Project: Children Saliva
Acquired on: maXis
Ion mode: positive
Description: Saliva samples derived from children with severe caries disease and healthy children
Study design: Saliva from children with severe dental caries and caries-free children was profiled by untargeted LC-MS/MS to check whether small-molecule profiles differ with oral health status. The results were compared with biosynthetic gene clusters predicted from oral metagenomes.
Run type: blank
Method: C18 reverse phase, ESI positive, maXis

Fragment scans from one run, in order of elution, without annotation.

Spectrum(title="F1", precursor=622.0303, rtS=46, MZ=[213.008, 214.995, 225.932, 228.970, 243.938, 258.102, 274.929, 288.992, 290.928, 336.944, 351.950, 413.991, 435.980, 539.997, 541.007, 604.513, 622.039], h=[0.130, 0.067, 0.133, 0.151, 0.125, 0.158, 0.167, 0.185, 0.080, 0.075, 0.081, 0.068, 0.054, 0.098, 0.046, 0.073, 1.000])

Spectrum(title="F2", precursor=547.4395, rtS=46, MZ=[194.059, 209.043, 210.051, 211.061, 277.143, 294.147, 296.186, 334.162, 413.838, 451.706, 474.796, 547.447], h=[0.084, 0.356, 0.117, 0.107, 0.054, 0.102, 0.080, 0.080, 0.054, 0.048, 0.080, 1.000])

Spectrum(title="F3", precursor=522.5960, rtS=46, MZ=[123.965, 213.192, 262.968, 275.823, 275.893, 286.903, 298.341, 300.805, 304.935, 347.873, 392.271, 416.511, 430.787, 454.064, 455.149, 488.238, 498.487, 522.603], h=[0.138, 0.158, 0.156, 0.203, 0.197, 0.216, 0.138, 0.168, 0.156, 0.181, 0.127, 0.144, 0.168, 0.212, 0.158, 0.138, 0.236, 1.000])

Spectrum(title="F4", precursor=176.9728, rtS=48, MZ=[97.972, 100.959, 106.993, 113.969, 114.971, 117.038, 117.937, 122.020, 125.002, 128.951, 129.949, 137.985, 150.082, 158.005, 158.066, 158.961, 159.968, 176.971], h=[0.088, 0.081, 0.430, 0.082, 0.283, 0.136, 0.198, 0.086, 0.245, 0.418, 0.087, 0.080, 0.105, 1.000, 0.109, 0.922, 0.365, 0.580])

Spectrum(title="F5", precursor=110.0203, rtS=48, MZ=[82.996, 86.006, 87.004, 87.115, 88.023, 89.874, 90.007, 92.903, 97.008, 98.014, 99.014, 110.020], h=[0.165, 0.144, 0.415, 0.058, 0.206, 0.031, 0.114, 0.117, 0.107, 0.320, 0.269, 1.000])

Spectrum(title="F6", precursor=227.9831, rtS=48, MZ=[97.969, 101.938, 105.937, 113.962, 114.091, 114.971, 128.952, 135.950, 145.929, 145.971, 163.939, 164.944, 181.949, 182.960, 186.930, 186.956, 204.967, 227.982], h=[0.043, 0.058, 0.055, 0.049, 0.046, 0.137, 0.113, 0.052, 0.554, 0.046, 0.205, 0.058, 0.294, 0.050, 0.068, 1.000, 0.511, 0.160])

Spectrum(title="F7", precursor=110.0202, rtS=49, MZ=[78.001, 81.938, 87.004, 90.007, 90.900, 90.919, 96.009, 97.934, 99.015, 99.125, 110.021], h=[0.198, 0.174, 0.283, 0.521, 0.154, 0.047, 0.236, 0.129, 0.692, 0.045, 1.000])

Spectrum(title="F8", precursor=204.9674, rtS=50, MZ=[100.923, 105.937, 117.940, 125.060, 128.951, 142.965, 145.932, 148.023, 157.997, 163.939, 163.969, 174.114, 176.969, 179.051, 181.002, 181.949, 186.958, 187.974], h=[0.160, 0.322, 0.150, 0.180, 0.184, 0.195, 0.329, 0.186, 0.147, 0.759, 0.222, 0.256, 0.165, 0.164, 0.180, 0.476, 1.000, 0.242])

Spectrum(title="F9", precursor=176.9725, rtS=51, MZ=[106.990, 113.961, 114.974, 116.975, 128.950, 131.998, 135.945, 138.995, 150.008, 154.990, 158.004, 158.961, 159.010, 159.967, 161.083, 164.955, 174.979, 176.973], h=[0.404, 0.124, 0.103, 0.285, 0.417, 0.081, 0.249, 0.133, 0.173, 0.087, 1.000, 0.972, 0.116, 0.106, 0.133, 0.113, 0.081, 0.346])

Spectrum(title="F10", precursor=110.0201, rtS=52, MZ=[87.004, 99.011, 110.019], h=[1.000, 0.059, 0.469])

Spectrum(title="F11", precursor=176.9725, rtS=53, MZ=[96.951, 106.993, 108.854, 108.985, 114.972, 115.982, 116.973, 117.937, 124.973, 125.071, 135.947, 141.958, 143.106, 150.010, 158.003, 158.960, 159.960, 176.972], h=[0.112, 0.226, 0.124, 0.163, 0.229, 0.126, 0.275, 0.102, 0.101, 0.125, 0.102, 0.271, 0.109, 0.178, 1.000, 0.536, 0.126, 0.458])

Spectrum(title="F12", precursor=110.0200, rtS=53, MZ=[87.003, 89.004, 90.010, 96.012, 98.009, 99.012, 110.021], h=[0.228, 0.415, 0.246, 0.274, 0.382, 0.311, 1.000])

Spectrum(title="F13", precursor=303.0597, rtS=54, MZ=[111.116, 132.939, 154.025, 176.930, 190.873, 194.939, 195.111, 195.890, 204.941, 212.952, 217.952, 235.971, 244.806, 258.987, 265.024, 279.152, 280.083, 284.182], h=[0.309, 0.397, 0.321, 0.344, 0.511, 0.931, 0.363, 0.405, 1.000, 0.992, 0.439, 0.374, 0.374, 0.500, 0.336, 0.420, 0.347, 0.313])

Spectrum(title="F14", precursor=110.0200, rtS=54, MZ=[81.944, 82.999, 87.005, 99.015, 104.897, 110.021], h=[0.350, 0.338, 0.808, 0.435, 0.101, 1.000])

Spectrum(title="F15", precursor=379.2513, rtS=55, MZ=[86.057, 115.088, 143.033, 147.124, 154.023, 193.051, 209.055, 210.051, 211.048, 220.933, 248.067, 276.894, 294.148, 337.951, 355.043, 361.073, 375.088, 379.253], h=[0.157, 0.113, 0.142, 0.154, 0.141, 0.150, 0.115, 0.212, 0.136, 0.120, 0.107, 0.158, 0.292, 0.104, 0.113, 0.120, 0.102, 1.000])

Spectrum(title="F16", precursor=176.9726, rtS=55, MZ=[106.994, 113.969, 116.978, 117.936, 124.975, 125.003, 128.953, 135.946, 146.973, 150.019, 151.019, 158.003, 158.963, 159.010, 159.930, 159.970, 161.928, 176.976], h=[0.398, 0.120, 0.229, 0.194, 0.151, 0.393, 0.439, 0.244, 0.153, 0.137, 0.170, 1.000, 0.810, 0.113, 0.116, 0.245, 0.111, 0.267])

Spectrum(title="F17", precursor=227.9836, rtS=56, MZ=[114.090, 114.968, 115.975, 128.951, 141.961, 144.925, 145.930, 146.042, 163.938, 165.085, 181.950, 186.955, 187.957, 195.141, 195.935, 204.969, 205.966, 205.988], h=[0.093, 0.097, 0.073, 0.172, 0.044, 0.045, 0.135, 0.073, 0.483, 0.051, 0.158, 1.000, 0.183, 0.064, 0.068, 0.253, 0.046, 0.054])

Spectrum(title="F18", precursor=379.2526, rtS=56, MZ=[178.997, 193.053, 193.091, 209.044, 211.062, 213.071, 229.014, 237.960, 244.925, 257.900, 270.930, 275.097, 293.138, 296.766, 297.151, 356.204, 377.171, 379.255], h=[0.096, 0.148, 0.076, 0.154, 0.079, 0.085, 0.075, 0.068, 0.098, 0.077, 0.072, 0.090, 0.201, 0.099, 0.070, 0.110, 0.084, 1.000])

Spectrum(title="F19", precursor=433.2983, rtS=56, MZ=[179.003, 180.979, 192.980, 196.008, 197.013, 203.028, 229.004, 230.003, 248.033, 269.094, 282.095, 300.916, 307.138, 368.800, 407.936, 412.212, 414.201, 433.300], h=[0.712, 0.558, 0.292, 0.288, 0.717, 0.333, 0.550, 0.387, 0.337, 0.304, 0.312, 0.312, 0.308, 0.425, 0.404, 0.363, 0.333, 1.000])

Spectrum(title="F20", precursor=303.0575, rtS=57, MZ=[151.989, 180.926, 190.959, 194.989, 199.171, 204.937, 212.952, 217.956, 218.958, 226.024, 227.226, 235.973, 236.049, 276.891, 278.880, 279.089, 280.866, 281.049], h=[0.288, 0.268, 0.265, 0.245, 0.265, 0.749, 0.353, 1.000, 0.284, 0.255, 0.389, 0.451, 0.317, 0.333, 0.493, 0.520, 0.245, 0.709])

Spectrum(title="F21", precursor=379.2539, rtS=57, MZ=[193.057, 209.046, 210.044, 213.012, 227.018, 239.968, 241.119, 242.012, 293.136, 294.141, 297.149, 302.933, 323.359, 345.305, 361.238, 362.257, 377.269, 379.250], h=[0.209, 0.827, 0.154, 0.130, 0.193, 0.119, 0.128, 0.123, 0.244, 0.244, 0.116, 0.143, 0.126, 0.197, 0.368, 0.143, 0.126, 1.000])

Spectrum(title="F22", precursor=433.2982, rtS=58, MZ=[98.981, 179.997, 182.976, 196.988, 197.014, 198.993, 213.011, 220.030, 228.999, 246.860, 249.956, 263.099, 265.885, 325.063, 347.182, 374.986, 377.925, 433.300], h=[0.149, 0.178, 0.178, 0.168, 0.242, 0.149, 0.468, 0.170, 0.265, 0.201, 0.186, 0.161, 0.234, 0.209, 0.161, 0.203, 0.253, 1.000])

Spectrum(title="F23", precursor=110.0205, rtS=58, MZ=[96.009, 99.017, 110.023], h=[0.573, 0.799, 1.000])

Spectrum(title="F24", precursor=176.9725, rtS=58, MZ=[106.992, 116.978, 117.938, 124.997, 128.951, 132.007, 134.984, 135.945, 140.961, 150.016, 153.954, 158.005, 158.961, 158.983, 159.011, 161.043, 173.025, 176.972], h=[0.794, 0.186, 0.100, 0.181, 0.274, 0.183, 0.130, 0.162, 0.108, 0.249, 0.201, 1.000, 0.415, 0.238, 0.099, 0.125, 0.096, 0.568])

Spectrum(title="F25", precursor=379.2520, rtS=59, MZ=[89.063, 131.962, 192.984, 193.052, 209.047, 228.025, 249.932, 277.145, 293.152, 294.150, 295.143, 315.118, 329.846, 339.806, 359.775, 361.248, 362.243, 379.252], h=[0.151, 0.104, 0.114, 0.446, 0.536, 0.079, 0.123, 0.165, 0.155, 0.102, 0.196, 0.106, 0.082, 0.128, 0.114, 0.154, 0.142, 1.000])

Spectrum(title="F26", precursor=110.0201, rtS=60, MZ=[76.997, 87.003, 89.006, 91.019, 98.014, 99.014, 110.021], h=[0.320, 0.659, 0.266, 0.051, 0.621, 1.000, 0.453])

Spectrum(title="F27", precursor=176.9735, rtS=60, MZ=[89.943, 106.992, 113.962, 116.976, 117.935, 124.966, 125.000, 125.963, 128.952, 136.925, 145.943, 150.016, 152.996, 153.947, 158.004, 158.962, 159.007, 176.971], h=[0.105, 0.328, 0.124, 0.282, 0.203, 0.137, 0.159, 0.103, 0.308, 0.115, 0.115, 0.149, 0.103, 0.103, 1.000, 0.526, 0.134, 0.428])

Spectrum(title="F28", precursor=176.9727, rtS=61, MZ=[90.979, 97.002, 97.959, 106.993, 114.976, 116.978, 117.038, 117.938, 125.003, 128.950, 141.952, 146.962, 150.015, 150.066, 158.004, 158.963, 159.013, 176.972], h=[0.034, 0.036, 0.032, 0.176, 0.048, 0.066, 0.047, 0.047, 0.054, 0.172, 0.031, 0.105, 0.111, 0.041, 1.000, 0.593, 0.039, 0.239])

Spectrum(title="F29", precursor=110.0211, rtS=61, MZ=[87.003, 90.947, 99.010, 110.020], h=[0.885, 0.316, 0.040, 1.000])

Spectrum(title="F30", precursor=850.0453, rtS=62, MZ=[207.986, 289.201, 299.933, 325.344, 368.979, 440.774, 450.921, 523.963, 535.437, 591.210, 675.975, 676.078, 713.314, 715.682, 748.010, 808.005, 808.999, 850.048], h=[0.089, 0.098, 0.071, 0.068, 0.065, 0.084, 0.072, 0.115, 0.098, 0.086, 0.207, 0.081, 0.078, 0.105, 0.124, 1.000, 0.323, 0.235])
